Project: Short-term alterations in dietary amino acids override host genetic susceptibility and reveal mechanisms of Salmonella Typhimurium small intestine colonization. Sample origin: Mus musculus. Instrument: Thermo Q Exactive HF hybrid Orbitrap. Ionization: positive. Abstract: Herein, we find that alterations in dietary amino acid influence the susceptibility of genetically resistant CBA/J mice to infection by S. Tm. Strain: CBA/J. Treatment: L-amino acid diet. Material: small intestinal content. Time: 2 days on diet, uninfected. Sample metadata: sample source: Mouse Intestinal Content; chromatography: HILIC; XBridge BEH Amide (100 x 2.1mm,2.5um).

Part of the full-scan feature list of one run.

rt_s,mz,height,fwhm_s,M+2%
367,389.132,4.1e6,2,-
368,171.169,7.8e7,2,-
368,74.096,3.6e6,5,-
368,116.070,1.5e7,2,-
369,171.169,9.2e7,2,1
369,162.112,5.1e6,6,-
370,226.951,5.1e6,2,-
370,172.173,5.5e6,1,-
370,90.977,5.5e6,1,-
371,193.151,3.5e6,4,-
371,116.070,2.3e7,3,-
371,90.977,9.3e6,1,-
372,90.977,1.0e7,1,-
372,158.964,7.8e6,2,-
372,160.034,3.9e6,2,-
373,116.070,2.3e7,3,-
373,90.977,1.6e7,2,-
373,226.951,3.2e7,3,-
373,90.977,1.7e7,3,1
373,362.926,7.3e6,5,2
373,498.901,4.1e6,5,-
373,294.939,3.9e6,5,-
374,158.964,7.8e6,3,1
374,430.914,6.3e6,5,2
374,90.977,1.7e7,2,-
374,116.071,1.1e7,3,-
375,126.022,3.8e6,1,-
376,126.022,4.4e6,1,-
377,126.022,4.9e6,2,-
377,126.022,4.5e6,2,-
381,74.096,3.5e6,3,-
384,74.096,3.6e6,4,-
384,389.132,5.6e6,10,-
386,350.121,2.4e7,11,-
386,205.068,5.7e6,2,-
387,74.096,3.5e6,1,-
388,328.139,5.5e7,16,1
388,367.150,1.3e7,12,2
388,310.128,9.3e6,13,-
389,153.158,3.6e6,2,-
389,592.306,5.4e6,6,5
390,153.158,5.0e6,1,-
390,74.096,3.6e6,7,-
391,153.158,5.6e6,3,-
395,267.134,9.3e6,6,1
396,494.258,3.5e6,5,4
398,203.053,4.0e6,2,-
399,294.154,1.3e8,18,1
399,276.144,2.7e7,18,1
399,316.137,2.6e7,11,1
402,213.123,4.7e6,21,-
403,74.096,4.0e6,8,-
403,187.108,7.8e6,3,-
405,187.108,9.2e6,2,1
407,387.296,1.0e7,4,2
407,261.144,4.6e6,8,1
407,346.091,3.9e6,6,-
408,201.984,5.3e6,1,-
411,201.984,1.8e7,4,9
411,74.096,4.3e6,7,-
416,74.096,4.1e6,2,-
416,295.129,3.8e6,5,-
417,132.077,4.9e6,1,-
417,74.096,4.0e6,2,-
419,132.077,9.1e7,2,-
420,74.096,4.2e6,2,-
420,132.077,9.9e7,1,-
421,132.077,1.4e8,2,-
421,292.202,4.3e6,6,2
422,132.077,1.5e8,2,1
422,263.146,1.2e7,5,1
423,133.080,6.0e6,2,-
424,90.055,7.7e6,2,-
425,90.055,1.0e7,2,-
425,132.077,8.9e7,2,-
426,90.055,1.6e7,1,-
426,90.055,2.0e7,2,1
427,90.055,2.0e7,3,1
428,312.111,1.9e7,13,4
431,74.096,4.3e6,5,-
432,198.087,5.6e6,5,-
436,302.121,1.0e7,24,-
437,74.096,4.3e6,6,-
441,247.129,4.2e6,5,-
443,120.065,4.9e6,2,-
444,280.139,1.1e8,27,-
444,269.161,6.9e6,4,-
445,262.128,3.1e7,26,-
445,74.096,3.8e6,1,-
445,120.065,9.0e6,1,-
447,260.113,1.7e7,9,-
449,498.340,4.8e6,6,-
450,300.105,5.4e6,13,-
450,278.123,1.3e8,32,-
451,279.127,1.5e7,32,-
452,260.113,2.1e7,25,-
453,74.096,4.4e6,11,-
455,300.105,6.9e6,11,-
463,577.221,7.6e6,14,-
463,300.105,7.0e6,7,-
465,74.096,4.5e6,5,-
467,74.096,4.1e6,1,-
468,148.060,7.6e6,1,-
468,147.076,7.3e6,1,-
468,130.050,6.5e6,1,-
469,147.076,1.9e7,1,-
469,84.045,5.0e6,1,-
470,148.060,4.2e7,1,-
470,130.050,3.2e7,1,-
470,84.045,9.4e6,2,-
471,149.064,3.8e6,2,-
471,147.076,3.9e7,1,-
471,84.045,1.4e7,2,-
471,130.050,4.7e7,4,1
472,148.060,8.7e7,1,1
472,74.096,4.4e6,2,-
472,102.055,3.8e6,4,-
472,84.045,1.4e7,1,-
473,147.076,3.8e7,1,-
473,84.045,1.4e7,2,-
473,149.064,4.6e6,1,-
473,74.096,4.2e6,2,-
475,224.113,3.5e6,12,9
476,106.050,6.0e6,2,-
476,288.203,4.2e6,5,-
476,361.198,3.8e6,4,2
477,106.050,5.8e6,3,-
479,148.060,5.6e6,2,-
479,258.110,5.0e7,5,-
479,74.096,4.5e6,7,-
480,133.061,3.9e6,2,-
481,133.061,5.1e6,1,-
482,198.124,4.7e6,5,1
483,74.096,4.3e6,3,-
483,112.087,3.6e6,1,-
484,74.096,4.3e6,4,-
484,112.087,8.0e6,1,-
486,112.087,1.3e7,1,-
487,95.061,4.1e6,4,-
487,112.087,1.3e7,3,-
490,74.096,4.3e6,4,-
492,74.096,4.1e6,1,-
492,255.145,7.0e6,5,1
492,74.096,4.1e6,2,-
494,74.096,4.2e6,6,-
496,310.095,5.7e6,5,5
496,162.076,4.2e6,7,-
499,234.097,4.7e6,8,-
499,304.100,4.2e6,29,-
499,74.096,4.5e6,1,-
500,74.096,4.1e6,1,-
501,288.203,6.3e6,5,-
501,74.096,4.1e6,2,-
502,234.097,5.4e6,3,-
503,151.626,4.4e6,1,-
504,188.176,3.6e6,5,-
506,151.626,2.1e7,2,-
506,134.045,7.7e6,1,-
507,310.095,4.9e6,5,-
507,74.096,4.1e6,3,-
509,134.045,2.3e7,1,-
509,283.121,1.1e7,17,-
509,282.118,1.0e8,18,-
509,264.108,2.6e7,16,-
509,134.045,2.2e7,3,1
509,234.097,1.2e7,18,-
510,252.108,1.5e7,18,-
512,599.856,3.9e6,5,-
513,260.197,4.6e6,5,-
519,373.244,6.7e6,5,2
519,74.096,3.9e6,2,-
521,74.096,4.4e6,3,-
524,179.128,7.7e6,7,-
524,357.249,8.4e6,7,-
524,74.096,4.3e6,3,-
526,220.082,1.2e7,12,-
526,175.144,9.0e6,4,1
528,277.103,6.0e7,5,1
528,255.145,4.2e6,5,-
528,328.106,6.1e6,17,-
529,189.160,4.7e6,2,-
530,220.082,1.4e7,6,-
530,274.187,3.5e6,5,-
531,189.160,7.3e6,2,-
532,246.181,4.7e6,5,-
532,442.192,3.6e6,18,4
536,253.129,4.1e6,7,-
540,74.096,4.0e6,12,-
542,238.092,7.6e6,28,-
543,220.082,1.9e7,15,-
544,292.103,1.4e7,19,1
544,310.113,9.2e7,19,2
545,250.092,2.1e7,23,-
545,440.176,4.4e6,14,4
546,268.103,4.6e7,24,-
546,156.077,9.7e6,1,-
547,227.114,1.6e7,4,1
548,157.080,3.5e6,4,-
549,110.071,7.2e6,2,-
549,156.077,5.2e7,4,-
